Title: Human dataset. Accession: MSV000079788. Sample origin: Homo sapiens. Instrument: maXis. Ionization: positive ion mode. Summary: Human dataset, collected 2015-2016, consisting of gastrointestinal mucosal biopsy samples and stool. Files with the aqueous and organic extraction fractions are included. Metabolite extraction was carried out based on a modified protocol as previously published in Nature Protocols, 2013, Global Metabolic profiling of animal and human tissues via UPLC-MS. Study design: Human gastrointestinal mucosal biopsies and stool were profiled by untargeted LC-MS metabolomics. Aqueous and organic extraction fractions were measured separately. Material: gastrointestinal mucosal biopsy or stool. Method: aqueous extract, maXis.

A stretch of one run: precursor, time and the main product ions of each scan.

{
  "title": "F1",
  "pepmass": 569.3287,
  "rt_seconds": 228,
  "peak_list": [[102.934, 4], [106.053, 4], [110.074, 5], [129.107, 16], [132.106, 4], [135.095, 4], [155.084, 4], [159.095, 6], [166.067, 5], [169.148, 4], [185.096, 6], [185.133, 4], [186.130, 7], [199.110, 5], [200.113, 4], [203.099, 4], [209.100, 4], [221.088, 4], [222.083, 4], [240.140, 6], [252.130, 4], [253.229, 4], [269.144, 4], [294.160, 4], [304.174, 5], [327.208, 6], [341.147, 4], [393.745, 4], [405.203, 4], [410.200, 4], [468.309, 5], [470.251, 4], [495.682, 4], [500.340, 4], [567.330, 4], [569.329, 100]]
}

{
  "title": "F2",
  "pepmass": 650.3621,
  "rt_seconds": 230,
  "peak_list": [[110.078, 22], [111.078, 18], [120.087, 69], [129.109, 69], [136.082, 22], [156.086, 100], [171.119, 17], [181.106, 67], [195.123, 17], [199.117, 36], [209.104, 62], [212.149, 27], [213.093, 16], [226.133, 32], [230.161, 29], [258.126, 18], [259.100, 51], [300.170, 16], [322.158, 17], [323.191, 51], [338.147, 20], [355.179, 44], [356.157, 72], [357.161, 17], [358.149, 20], [428.276, 23], [452.239, 45], [453.245, 21], [456.738, 33], [457.242, 29], [467.196, 33], [485.204, 18], [539.306, 24], [557.317, 24], [565.328, 34], [566.332, 16]]
}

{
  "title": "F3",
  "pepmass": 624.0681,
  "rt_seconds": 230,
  "peak_list": [[393.992, 2], [456.013, 2], [476.020, 2], [478.016, 5], [540.036, 11], [558.047, 3], [622.065, 100]]
}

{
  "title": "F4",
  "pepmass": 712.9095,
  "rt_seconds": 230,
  "peak_list": [[102.061, 11], [106.056, 10], [129.109, 100], [130.112, 14], [155.090, 12], [173.102, 10], [183.159, 8], [184.117, 7], [185.101, 11], [195.087, 10], [199.118, 17], [201.097, 8], [205.107, 8], [213.099, 22], [215.151, 9], [216.147, 20], [217.096, 8], [226.131, 24], [227.117, 14], [230.161, 11], [240.147, 34], [242.124, 9], [244.142, 17], [268.143, 7], [269.139, 8], [297.209, 10], [313.201, 12], [315.218, 16], [355.176, 8], [368.214, 7], [369.194, 7], [373.196, 9], [424.242, 8], [442.252, 8], [498.293, 8], [585.283, 12]]
}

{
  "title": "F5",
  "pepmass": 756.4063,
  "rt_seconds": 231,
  "peak_list": [[120.082, 19], [129.105, 100], [130.052, 16], [143.120, 26], [155.086, 28], [161.095, 25], [171.079, 29], [185.131, 19], [189.092, 36], [193.139, 15], [199.113, 69], [209.100, 16], [215.146, 16], [216.138, 45], [226.122, 16], [227.107, 48], [242.119, 38], [245.082, 26], [256.170, 28], [271.160, 17], [281.173, 20], [297.198, 31], [311.139, 21], [315.212, 31], [316.119, 20], [329.151, 50], [347.172, 23], [356.148, 15], [382.181, 42], [390.216, 17], [400.194, 33], [418.200, 26], [441.252, 19], [513.275, 20], [597.314, 22], [632.340, 16]]
}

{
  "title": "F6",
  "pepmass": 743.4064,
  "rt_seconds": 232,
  "peak_list": [[129.106, 100], [136.079, 27], [155.085, 32], [156.084, 25], [167.085, 20], [183.158, 35], [195.117, 24], [196.115, 20], [197.131, 23], [216.133, 37], [222.128, 21], [226.124, 22], [227.110, 22], [227.146, 21], [230.156, 20], [237.126, 20], [240.108, 20], [250.126, 35], [285.159, 22], [298.156, 20], [363.209, 25], [363.706, 21], [364.203, 22], [394.316, 23], [403.239, 21], [427.166, 27], [451.205, 20], [474.265, 22], [486.272, 32], [492.295, 48], [571.346, 23], [628.350, 32], [643.692, 26], [725.415, 70], [726.414, 23], [740.381, 23]]
}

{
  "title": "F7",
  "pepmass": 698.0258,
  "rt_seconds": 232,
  "peak_list": [[115.088, 39], [127.093, 26], [129.106, 83], [136.077, 18], [155.085, 22], [169.098, 19], [183.153, 37], [198.127, 41], [199.112, 79], [209.094, 18], [210.166, 25], [214.160, 19], [215.148, 26], [216.137, 42], [225.113, 28], [227.109, 100], [227.141, 27], [230.156, 26], [269.132, 28], [295.179, 24], [297.198, 22], [311.150, 19], [313.189, 19], [315.167, 20], [315.211, 67], [325.161, 24], [326.195, 18], [342.194, 18], [352.165, 25], [353.243, 21], [408.268, 20], [412.264, 21], [429.295, 34], [498.273, 40], [611.357, 21], [612.368, 18]]
}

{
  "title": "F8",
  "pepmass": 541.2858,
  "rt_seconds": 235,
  "peak_list": [[110.071, 100], [120.082, 46], [121.084, 20], [129.101, 36], [129.120, 14], [130.084, 18], [136.072, 19], [141.068, 15], [141.102, 33], [156.075, 93], [157.080, 25], [166.059, 20], [169.097, 60], [169.132, 14], [172.073, 16], [199.106, 25], [201.083, 15], [202.083, 17], [211.139, 15], [216.092, 16], [241.114, 22], [249.123, 32], [255.142, 22], [268.168, 20], [285.031, 14], [298.135, 34], [315.084, 14], [344.164, 15], [369.001, 14], [369.215, 18], [423.239, 25], [445.204, 16], [484.734, 21], [485.240, 17], [501.250, 14], [524.278, 15]]
}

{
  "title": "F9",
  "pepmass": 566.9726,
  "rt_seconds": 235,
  "peak_list": [[123.899, 16], [127.086, 23], [129.102, 83], [136.075, 16], [155.082, 57], [169.095, 16], [171.110, 16], [173.128, 18], [181.093, 31], [182.081, 22], [184.107, 17], [193.098, 18], [197.124, 30], [199.107, 100], [200.109, 17], [213.086, 20], [215.139, 20], [226.117, 19], [227.100, 50], [230.150, 21], [240.132, 26], [246.179, 39], [290.160, 17], [304.147, 18], [309.191, 17], [318.144, 31], [327.200, 29], [340.138, 18], [355.192, 19], [375.177, 17], [391.202, 16], [401.180, 20], [468.202, 19], [483.293, 18], [493.298, 19], [549.295, 31]]
}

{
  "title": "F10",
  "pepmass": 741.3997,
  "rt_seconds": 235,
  "peak_list": [[110.071, 23], [120.080, 33], [129.103, 82], [136.075, 43], [147.110, 40], [167.121, 27], [173.133, 27], [181.095, 100], [187.105, 56], [197.173, 30], [199.107, 54], [208.106, 57], [209.090, 71], [226.122, 33], [227.104, 41], [237.125, 29], [248.144, 28], [248.163, 35], [282.148, 27], [323.169, 79], [324.172, 24], [355.154, 26], [420.215, 41], [425.222, 33], [446.261, 58], [492.286, 23], [523.266, 26], [541.268, 31], [565.281, 25], [628.841, 63], [629.347, 33], [679.532, 23], [688.418, 24], [709.378, 23], [732.898, 40], [733.401, 30]]
}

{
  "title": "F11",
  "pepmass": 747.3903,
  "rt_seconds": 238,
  "peak_list": [[129.102, 100], [136.075, 39], [155.081, 20], [169.132, 24], [197.125, 21], [199.108, 17], [201.068, 16], [226.119, 14], [227.102, 21], [230.149, 42], [237.123, 16], [250.117, 29], [265.116, 23], [268.128, 21], [275.167, 15], [295.172, 16], [312.155, 21], [318.143, 18], [370.700, 47], [371.198, 26], [393.212, 31], [419.189, 17], [421.218, 26], [427.164, 15], [474.271, 19], [475.268, 15], [492.280, 63], [493.279, 18], [547.287, 20], [586.321, 22], [589.334, 14], [594.288, 15], [646.358, 18], [688.398, 27], [740.392, 89], [741.392, 45]]
}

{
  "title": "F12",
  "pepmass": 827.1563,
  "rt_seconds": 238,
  "peak_list": [[115.085, 12], [129.102, 100], [136.075, 34], [155.082, 17], [169.132, 38], [192.101, 12], [197.129, 10], [199.106, 16], [200.136, 10], [227.102, 16], [228.169, 13], [230.151, 44], [231.042, 10], [237.122, 25], [265.115, 17], [268.129, 10], [318.139, 18], [323.167, 17], [378.199, 16], [378.696, 10], [393.213, 23], [464.284, 14], [474.269, 17], [492.281, 49], [493.283, 14], [547.286, 22], [589.331, 12], [601.320, 12], [628.345, 11], [646.352, 18], [647.350, 10], [658.340, 14], [667.378, 16], [688.404, 10], [755.390, 62], [756.390, 15]]
}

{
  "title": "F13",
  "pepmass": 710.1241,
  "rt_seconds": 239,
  "peak_list": [[129.102, 100], [139.086, 13], [155.081, 32], [157.097, 15], [167.081, 14], [169.133, 40], [171.075, 12], [171.112, 11], [185.092, 19], [197.127, 55], [198.128, 15], [199.105, 29], [203.100, 11], [207.111, 11], [213.084, 15], [226.120, 15], [227.102, 14], [230.149, 27], [240.134, 11], [244.128, 12], [254.151, 13], [268.126, 13], [286.139, 18], [296.198, 16], [298.118, 13], [323.173, 11], [341.184, 11], [369.172, 12], [381.162, 14], [415.734, 11], [438.233, 13], [492.768, 15], [493.273, 17], [547.290, 16], [569.253, 11], [628.343, 11]]
}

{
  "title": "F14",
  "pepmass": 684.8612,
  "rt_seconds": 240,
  "peak_list": [[129.102, 100], [136.075, 41], [155.079, 36], [156.084, 19], [167.081, 16], [169.095, 24], [169.133, 51], [193.101, 15], [197.127, 31], [198.126, 16], [199.104, 29], [204.094, 15], [226.118, 17], [227.100, 31], [254.150, 21], [261.120, 16], [281.168, 16], [295.174, 19], [318.140, 18], [339.201, 17], [351.680, 15], [378.202, 19], [378.698, 17], [424.297, 19], [438.228, 15], [483.246, 15], [492.278, 15], [501.298, 16], [547.287, 21], [549.287, 15], [576.343, 15], [601.319, 21], [611.345, 16], [622.032, 31], [628.343, 24], [647.361, 15]]
}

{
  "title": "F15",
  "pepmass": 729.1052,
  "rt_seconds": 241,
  "peak_list": [[120.079, 11], [127.087, 21], [129.102, 30], [155.081, 25], [169.099, 12], [169.132, 54], [170.135, 11], [185.092, 20], [192.116, 11], [197.128, 100], [199.108, 28], [226.118, 27], [227.102, 23], [230.152, 22], [231.045, 12], [268.127, 14], [295.172, 11], [296.198, 22], [312.153, 13], [318.145, 17], [323.169, 14], [370.174, 12], [378.199, 22], [378.700, 27], [401.185, 11], [419.187, 17], [429.219, 11], [466.227, 11], [547.285, 27], [548.277, 11], [601.319, 24], [602.333, 16], [628.335, 11], [646.353, 25], [647.362, 17], [658.340, 14]]
}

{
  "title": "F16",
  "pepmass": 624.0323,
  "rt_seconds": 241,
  "peak_list": [[393.970, 3], [413.974, 2], [455.986, 2], [475.992, 2], [477.988, 4], [540.005, 11], [558.015, 4], [622.029, 100], [624.032, 2]]
}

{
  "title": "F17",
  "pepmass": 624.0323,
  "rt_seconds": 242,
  "peak_list": [[393.970, 4], [415.971, 2], [455.986, 3], [475.993, 3], [477.988, 5], [540.004, 12], [558.015, 4], [622.029, 100]]
}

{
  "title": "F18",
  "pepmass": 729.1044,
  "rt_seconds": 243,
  "peak_list": [[110.070, 19], [120.081, 24], [129.102, 90], [130.105, 22], [136.074, 22], [155.080, 37], [167.084, 31], [169.132, 46], [173.126, 41], [197.127, 100], [198.129, 25], [199.106, 54], [201.130, 20], [227.102, 51], [230.148, 28], [265.122, 24], [290.167, 23], [296.197, 44], [297.193, 22], [301.155, 23], [315.202, 20], [318.142, 30], [323.172, 33], [378.200, 35], [378.701, 27], [380.224, 21], [387.182, 20], [419.189, 38], [428.725, 21], [455.200, 29], [493.272, 21], [547.284, 21], [601.305, 30], [628.343, 20], [646.348, 36], [658.340, 35]]
}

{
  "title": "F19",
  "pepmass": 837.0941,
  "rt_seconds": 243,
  "peak_list": [[110.077, 25], [129.102, 97], [136.075, 36], [156.080, 21], [169.133, 100], [183.147, 23], [197.126, 65], [198.123, 48], [199.108, 32], [216.097, 25], [216.133, 23], [227.101, 39], [240.132, 37], [268.132, 23], [297.190, 24], [312.151, 21], [316.206, 22], [318.143, 35], [384.153, 26], [424.213, 23], [435.236, 23], [441.213, 22], [492.274, 33], [529.289, 21], [547.288, 28], [549.295, 24], [586.291, 30], [601.320, 34], [621.337, 22], [622.033, 24], [628.338, 39], [646.346, 28], [647.333, 27], [752.282, 22], [755.394, 21], [756.396, 24]]
}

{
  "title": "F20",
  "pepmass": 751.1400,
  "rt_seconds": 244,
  "peak_list": [[129.102, 85], [136.074, 26], [155.081, 66], [157.096, 18], [169.095, 19], [169.134, 24], [185.090, 19], [197.128, 23], [199.106, 29], [201.071, 16], [201.123, 21], [227.103, 26], [230.150, 56], [237.123, 25], [250.120, 19], [252.135, 17], [268.130, 23], [295.173, 17], [312.154, 21], [318.144, 18], [343.695, 19], [378.198, 41], [378.703, 22], [393.213, 19], [415.217, 16], [419.188, 16], [438.231, 22], [464.284, 16], [474.269, 34], [492.279, 100], [493.281, 21], [547.287, 16], [601.313, 19], [646.353, 23], [658.334, 20], [688.400, 30]]
}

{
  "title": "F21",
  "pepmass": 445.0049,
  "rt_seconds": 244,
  "peak_list": [[110.072, 100], [111.045, 16], [127.085, 18], [129.101, 68], [130.085, 35], [141.099, 20], [143.083, 75], [147.114, 36], [155.080, 20], [166.065, 17], [169.104, 16], [173.128, 18], [183.151, 23], [184.120, 19], [185.092, 37], [187.106, 44], [191.084, 42], [201.124, 18], [206.126, 22], [213.086, 81], [214.087, 18], [215.105, 16], [223.158, 29], [224.153, 26], [229.159, 17], [251.148, 34], [259.161, 17], [265.171, 20], [266.149, 17], [268.176, 16], [283.178, 26], [312.151, 17], [330.128, 23], [348.171, 17], [366.177, 20], [427.187, 44]]
}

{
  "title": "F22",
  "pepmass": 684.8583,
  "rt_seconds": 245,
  "peak_list": [[120.081, 51], [129.102, 100], [147.077, 23], [171.112, 26], [186.090, 27], [187.069, 32], [199.108, 38], [212.109, 27], [213.122, 22], [217.136, 22], [218.131, 21], [226.118, 65], [227.103, 93], [242.182, 24], [245.130, 53], [259.128, 44], [272.159, 22], [311.203, 26], [325.188, 24], [326.172, 23], [337.145, 27], [374.171, 38], [407.192, 22], [413.158, 20], [430.191, 27], [438.269, 26], [467.301, 39], [499.278, 19], [527.238, 19], [529.265, 24], [548.353, 27], [566.369, 41], [622.029, 30], [631.368, 19], [657.349, 20], [684.866, 23]]
}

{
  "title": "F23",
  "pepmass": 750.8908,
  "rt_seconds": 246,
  "peak_list": [[129.102, 100], [136.076, 31], [155.082, 26], [169.133, 26], [173.128, 20], [197.126, 21], [199.107, 23], [201.068, 14], [201.122, 14], [227.101, 28], [230.148, 31], [237.123, 24], [250.117, 27], [265.117, 22], [268.129, 39], [272.159, 16], [295.174, 16], [302.168, 14], [312.155, 14], [318.143, 15], [323.170, 22], [378.200, 44], [378.700, 16], [393.212, 37], [428.723, 21], [438.235, 14], [466.226, 14], [474.270, 29], [492.279, 83], [493.283, 27], [547.283, 27], [589.332, 17], [601.316, 26], [646.353, 22], [658.339, 31], [688.399, 30]]
}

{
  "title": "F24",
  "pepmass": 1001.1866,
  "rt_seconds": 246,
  "peak_list": [[129.102, 77], [136.075, 27], [199.110, 26], [200.172, 13], [227.100, 25], [230.149, 28], [237.123, 15], [256.160, 11], [265.116, 20], [286.146, 12], [313.187, 15], [315.196, 12], [323.168, 12], [329.213, 12], [393.212, 41], [394.210, 19], [401.178, 15], [413.213, 14], [474.270, 41], [475.267, 15], [492.280, 100], [493.280, 29], [547.277, 24], [620.806, 16], [646.350, 17], [647.353, 16], [667.894, 14], [688.390, 15], [689.409, 16], [721.355, 17], [755.386, 26], [756.391, 16], [834.402, 16], [842.476, 14], [844.482, 13], [1001.190, 15]]
}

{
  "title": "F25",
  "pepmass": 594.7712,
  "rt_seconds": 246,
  "peak_list": [[110.071, 45], [116.072, 24], [120.080, 68], [129.101, 77], [136.076, 100], [145.059, 18], [166.085, 27], [167.089, 17], [173.126, 20], [184.114, 19], [199.067, 26], [200.135, 20], [213.093, 18], [223.105, 39], [224.119, 19], [226.152, 28], [229.119, 16], [238.110, 23], [240.134, 27], [254.142, 35], [255.153, 18], [267.136, 37], [285.161, 20], [287.124, 21], [316.122, 24], [344.128, 20], [358.196, 23], [362.126, 20], [380.150, 17], [387.147, 21], [416.239, 17], [441.193, 21], [452.202, 18], [466.216, 18], [504.249, 35], [524.205, 22]]
}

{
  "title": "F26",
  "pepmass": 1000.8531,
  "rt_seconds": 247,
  "peak_list": [[115.088, 22], [129.102, 81], [155.082, 21], [167.083, 21], [183.147, 29], [197.130, 19], [199.107, 24], [228.169, 21], [230.147, 28], [247.103, 19], [252.131, 19], [296.193, 19], [315.209, 22], [318.146, 26], [332.125, 20], [385.213, 21], [393.214, 58], [394.216, 29], [466.235, 19], [474.272, 31], [475.270, 22], [492.282, 100], [493.282, 35], [547.284, 22], [589.330, 21], [601.333, 33], [620.824, 27], [646.348, 30], [667.377, 23], [744.414, 36], [755.396, 40], [780.423, 23], [780.944, 20], [842.478, 23], [856.425, 22], [1000.853, 20]]
}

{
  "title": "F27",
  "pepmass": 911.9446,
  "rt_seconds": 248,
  "peak_list": [[129.101, 100], [184.073, 18], [193.095, 16], [197.128, 21], [199.107, 29], [201.122, 16], [216.131, 27], [226.120, 26], [227.102, 25], [230.150, 27], [256.166, 20], [269.109, 16], [269.156, 26], [270.182, 18], [287.170, 26], [297.158, 19], [297.185, 19], [315.163, 45], [315.200, 27], [341.179, 18], [358.207, 19], [386.201, 16], [400.251, 17], [401.257, 18], [469.281, 16], [483.287, 21], [491.233, 17], [499.275, 18], [500.285, 22], [518.290, 16], [547.287, 23], [577.278, 20], [697.828, 17], [723.368, 18], [874.430, 17], [911.953, 19]]
}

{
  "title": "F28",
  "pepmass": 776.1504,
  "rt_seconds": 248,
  "peak_list": [[115.084, 36], [116.071, 59], [129.101, 100], [136.075, 29], [147.076, 32], [155.079, 30], [157.098, 31], [167.082, 30], [169.094, 29], [169.132, 39], [171.109, 29], [199.107, 64], [201.120, 29], [216.133, 29], [226.118, 47], [227.104, 47], [230.149, 40], [237.121, 29], [240.136, 28], [254.144, 35], [258.148, 28], [268.127, 33], [351.687, 33], [355.151, 33], [393.213, 48], [424.210, 34], [429.226, 37], [434.202, 28], [455.212, 33], [492.279, 54], [548.308, 32], [549.276, 34], [571.296, 29], [600.371, 38], [688.399, 32], [755.391, 30]]
}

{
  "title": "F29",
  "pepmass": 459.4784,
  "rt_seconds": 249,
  "peak_list": [[110.071, 100], [111.077, 9], [119.048, 10], [120.080, 60], [122.070, 8], [129.102, 10], [130.086, 18], [136.075, 92], [147.112, 22], [166.060, 22], [166.085, 13], [174.091, 18], [192.100, 17], [195.085, 19], [197.102, 11], [198.087, 8], [200.101, 11], [207.124, 16], [212.117, 9], [219.110, 9], [225.097, 19], [233.125, 8], [235.118, 31], [236.117, 11], [237.122, 62], [238.124, 10], [257.138, 20], [263.102, 12], [282.118, 12], [285.133, 14], [326.144, 10], [364.178, 10], [369.169, 13], [383.191, 9], [400.160, 16], [407.210, 10]]
}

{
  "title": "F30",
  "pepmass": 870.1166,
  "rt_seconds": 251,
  "peak_list": [[129.102, 16], [136.075, 12], [147.111, 10], [157.098, 9], [169.133, 50], [170.136, 14], [197.127, 100], [198.131, 15], [199.107, 15], [227.104, 11], [268.127, 10], [290.166, 8], [296.194, 40], [297.195, 12], [318.143, 26], [324.154, 9], [378.195, 8], [401.174, 13], [417.209, 10], [419.195, 12], [433.225, 11], [466.226, 9], [485.247, 9], [547.283, 17], [548.283, 11], [620.819, 11], [621.325, 16], [628.341, 14], [646.353, 21], [647.354, 23], [720.852, 9], [755.387, 46], [756.386, 21], [856.440, 19], [857.451, 10], [870.113, 15]]
}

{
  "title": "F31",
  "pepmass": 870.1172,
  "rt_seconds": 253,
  "peak_list": [[116.070, 20], [129.102, 24], [136.074, 22], [141.101, 21], [155.078, 24], [169.096, 17], [169.131, 55], [186.094, 14], [197.129, 100], [198.129, 16], [226.118, 14], [227.102, 27], [230.148, 14], [231.153, 21], [246.171, 15], [286.138, 22], [287.140, 16], [296.196, 16], [387.213, 17], [391.200, 15], [401.178, 18], [415.217, 20], [416.220, 14], [438.223, 14], [451.235, 15], [515.228, 14], [547.287, 15], [585.287, 14], [597.278, 14], [629.340, 23], [646.353, 31], [755.391, 33], [756.403, 23], [764.028, 16], [829.410, 15], [857.448, 19]]
}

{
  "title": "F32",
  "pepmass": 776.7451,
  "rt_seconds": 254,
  "peak_list": [[116.073, 28], [120.081, 17], [129.102, 100], [136.076, 18], [155.081, 13], [169.133, 27], [183.148, 16], [185.091, 14], [197.143, 14], [198.122, 14], [199.106, 32], [211.149, 15], [221.125, 14], [226.121, 13], [227.101, 41], [250.111, 15], [252.129, 18], [271.107, 13], [283.130, 13], [296.199, 16], [298.137, 22], [318.139, 18], [330.128, 14], [341.146, 15], [356.141, 17], [367.137, 13], [378.721, 15], [393.211, 16], [417.125, 16], [430.200, 15], [437.199, 26], [463.751, 13], [472.259, 15], [514.264, 13], [537.759, 14], [755.395, 17]]
}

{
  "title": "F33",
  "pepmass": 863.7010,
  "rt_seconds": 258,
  "peak_list": [[129.103, 43], [155.081, 34], [157.058, 22], [173.128, 100], [183.149, 29], [198.124, 24], [199.107, 52], [201.123, 75], [211.142, 23], [212.104, 25], [224.151, 21], [227.098, 21], [230.150, 22], [243.110, 48], [257.127, 26], [272.158, 42], [278.108, 20], [325.151, 21], [327.166, 21], [339.178, 30], [342.204, 28], [355.192, 24], [364.145, 22], [373.211, 45], [375.169, 23], [380.158, 21], [385.884, 21], [438.238, 23], [494.245, 23], [507.262, 29], [515.182, 24], [552.310, 23], [622.025, 22], [710.501, 23], [726.394, 21], [847.623, 23]]
}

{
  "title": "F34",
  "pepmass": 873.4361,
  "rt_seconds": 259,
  "peak_list": [[120.078, 26], [159.075, 26], [171.075, 29], [172.077, 25], [173.090, 35], [207.113, 100], [208.118, 24], [235.107, 92], [242.113, 23], [260.123, 23], [304.128, 34], [322.140, 33], [329.145, 26], [387.167, 30], [400.178, 41], [405.174, 68], [448.216, 35], [458.202, 74], [476.213, 40], [477.212, 30], [494.224, 27], [510.267, 24], [527.227, 39], [545.231, 37], [563.237, 25], [564.246, 29], [581.256, 27], [616.269, 51], [617.268, 35], [634.281, 43], [635.283, 27], [652.290, 25], [729.356, 32], [747.355, 24], [765.377, 37], [866.421, 24]]
}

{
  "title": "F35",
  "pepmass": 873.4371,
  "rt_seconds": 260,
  "peak_list": [[120.082, 23], [129.101, 27], [136.075, 21], [161.092, 15], [171.077, 15], [173.090, 16], [189.086, 15], [207.112, 100], [209.096, 16], [213.108, 16], [230.112, 18], [235.106, 65], [243.122, 17], [304.126, 27], [305.131, 16], [311.133, 15], [322.142, 28], [329.147, 28], [354.174, 15], [387.161, 25], [400.174, 17], [405.176, 24], [407.186, 16], [458.209, 37], [476.211, 19], [510.266, 16], [513.265, 15], [531.274, 16], [539.274, 17], [545.231, 24], [581.256, 22], [597.295, 20], [616.263, 21], [765.370, 26], [866.395, 15], [873.440, 17]]
}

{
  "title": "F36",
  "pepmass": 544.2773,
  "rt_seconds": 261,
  "peak_list": [[116.073, 23], [120.080, 73], [129.102, 61], [130.027, 21], [130.089, 21], [147.113, 38], [158.095, 27], [162.092, 20], [169.096, 18], [171.118, 19], [175.086, 35], [185.096, 18], [186.090, 43], [187.107, 24], [199.106, 53], [202.171, 20], [203.118, 43], [203.142, 19], [217.135, 18], [230.148, 35], [233.166, 18], [235.107, 18], [248.162, 69], [253.152, 18], [267.114, 94], [271.146, 33], [295.112, 35], [326.180, 19], [330.179, 45], [331.187, 22], [344.195, 22], [349.219, 23], [359.183, 24], [428.244, 18], [446.259, 100], [512.773, 20]]
}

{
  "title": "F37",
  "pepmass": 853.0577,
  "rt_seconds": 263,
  "peak_list": [[104.052, 37], [129.102, 20], [159.077, 20], [167.082, 18], [169.096, 19], [174.059, 24], [175.120, 31], [185.092, 26], [233.079, 20], [235.058, 34], [238.118, 30], [256.129, 34], [258.089, 30], [292.078, 52], [293.077, 21], [305.098, 53], [306.096, 17], [356.199, 16], [357.176, 33], [358.176, 17], [402.243, 23], [403.240, 22], [408.103, 43], [409.106, 21], [431.141, 63], [465.126, 100], [466.131, 32], [467.226, 26], [485.233, 29], [536.162, 35], [588.307, 24], [674.676, 27], [675.000, 19], [768.881, 31], [769.396, 45], [769.890, 18]]
}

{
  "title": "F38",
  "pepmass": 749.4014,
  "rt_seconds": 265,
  "peak_list": [[110.057, 19], [115.089, 22], [116.071, 24], [120.082, 29], [129.067, 21], [129.101, 87], [147.076, 26], [161.092, 54], [167.088, 20], [169.058, 25], [171.075, 34], [181.095, 39], [183.081, 29], [186.128, 21], [189.083, 44], [198.122, 24], [199.105, 52], [200.104, 27], [201.122, 25], [208.109, 41], [209.090, 35], [226.114, 22], [228.095, 22], [269.119, 20], [284.087, 31], [296.161, 22], [297.124, 29], [349.201, 23], [409.210, 20], [446.257, 100], [533.245, 22], [552.297, 20], [636.345, 47], [636.850, 30], [739.891, 25], [740.885, 21]]
}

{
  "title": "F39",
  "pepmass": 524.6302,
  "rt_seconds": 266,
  "peak_list": [[116.071, 8], [118.084, 9], [120.080, 100], [127.090, 9], [129.102, 17], [130.104, 9], [155.082, 8], [159.075, 13], [159.112, 13], [169.096, 11], [171.108, 8], [175.120, 12], [183.113, 8], [185.161, 13], [187.108, 17], [187.140, 9], [189.085, 8], [201.120, 13], [230.150, 11], [233.162, 41], [234.166, 8], [240.132, 26], [252.129, 14], [254.149, 17], [255.145, 9], [261.158, 16], [270.144, 25], [283.177, 7], [317.105, 7], [321.151, 7], [325.225, 7], [449.243, 8], [470.737, 7], [480.273, 8], [483.262, 7], [499.290, 7]]
}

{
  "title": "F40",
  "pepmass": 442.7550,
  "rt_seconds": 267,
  "peak_list": [[102.054, 18], [120.079, 20], [127.085, 28], [129.101, 38], [130.088, 31], [136.076, 16], [141.100, 25], [143.081, 67], [152.054, 20], [155.082, 54], [155.119, 16], [156.101, 19], [157.129, 24], [167.082, 17], [173.125, 24], [183.109, 26], [185.092, 49], [185.165, 18], [191.080, 27], [201.123, 89], [202.129, 19], [213.085, 100], [226.156, 30], [229.116, 48], [234.151, 16], [239.108, 22], [244.161, 16], [246.176, 17], [256.164, 17], [283.174, 39], [298.181, 21], [314.151, 22], [325.227, 22], [326.168, 19], [382.247, 26], [441.198, 31]]
}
